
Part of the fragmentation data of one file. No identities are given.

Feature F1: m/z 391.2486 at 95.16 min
391.249 999
